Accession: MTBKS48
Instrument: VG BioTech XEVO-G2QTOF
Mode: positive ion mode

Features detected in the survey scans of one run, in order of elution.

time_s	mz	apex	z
29	145.928	3.7e2	-
31	159.966	3.2e2	-
31	182.986	4.2e2	-
31	113.963	4.7e2	-
31	143.960	3.8e2	-
31	145.929	3.1e2	-
32	182.987	3.6e2	-
32	118.942	3.0e2	-
32	163.943	5.4e2	-
34	163.940	6.7e2	-
34	145.932	3.7e2	-
34	186.958	5.3e2	-
35	113.965	4.3e2	-
35	182.984	3.3e2	-
35	163.940	5.9e2	1
36	186.960	4.9e2	-
36	186.956	5.9e2	-
37	113.964	5.6e2	-
37	143.957	3.0e2	-
38	145.931	3.0e2	-
38	118.944	3.6e2	-
38	163.940	5.4e2	-
39	143.960	3.5e2	-
40	113.964	5.0e2	-
40	186.954	4.4e2	-
40	186.958	7.2e2	-
41	146.165	3.0e2	-
41	86.992	3.6e2	-
42	163.942	3.8e2	-
42	146.165	4.5e2	1
42	153.033	5.6e2	1
42	134.001	5.7e2	-
42	203.972	3.0e2	-
43	125.986	4.9e2	-
43	158.012	3.7e2	-
43	153.949	3.1e2	-
43	216.953	6.3e2	-
43	225.988	6.0e2	-
43	218.984	5.2e2	-
43	184.961	7.2e2	-
43	151.950	4.1e2	-
43	107.001	3.2e2	-
43	115.991	4.5e2	-
43	152.037	7.0e2	-
43	115.987	4.1e2	-
43	224.991	7.2e2	-
43	183.965	6.4e2	-
43	244.912	4.1e2	-
43	149.953	7.1e2	-
43	240.918	5.9e2	-
44	242.915	3.8e2	-
44	265.934	3.4e2	-
44	410.925	3.0e2	-
44	116.985	4.5e2	-
44	225.984	3.9e2	-
44	268.946	3.8e2	-
44	158.961	3.8e2	-
44	157.015	3.0e2	-
44	214.919	3.4e2	-
45	263.933	3.1e2	-
45	115.987	3.1e2	-
45	240.915	3.1e2	-
45	133.998	4.0e2	-
45	141.957	6.7e2	-
45	132.131	5.7e2	-
45	193.050	4.2e2	-
45	369.168	3.8e2	-
45	325.161	3.6e2	-
45	141.961	4.7e2	-
45	152.042	3.8e2	-
45	323.159	3.4e2	-
46	116.071	8.3e2	1
46	130.086	8.0e2	-
46	115.087	3.0e2	-
46	114.987	3.1e2	-
46	406.956	4.2e2	-
46	321.866	4.4e2	-
46	488.786	7.2e2	-
46	490.790	4.7e2	-
46	237.029	3.4e2	-
46	656.714	3.4e2	-
46	223.021	6.8e2	-
46	239.029	4.6e2	-
46	115.104	4.5e2	-
46	572.749	3.0e2	-
46	376.941	3.0e2	-
47	404.830	5.3e2	-
47	740.675	3.2e2	-
47	294.854	3.1e2	-
47	336.841	5.9e2	-
47	404.821	5.0e2	1
47	321.875	3.9e2	-
47	132.133	5.4e2	-
47	526.757	7.1e2	-
47	223.024	6.8e2	-
47	376.932	5.5e2	-
47	1048.514	4.8e2	-
47	390.947	3.9e2	-
47	878.557	3.6e2	-
47	390.953	4.4e2	-
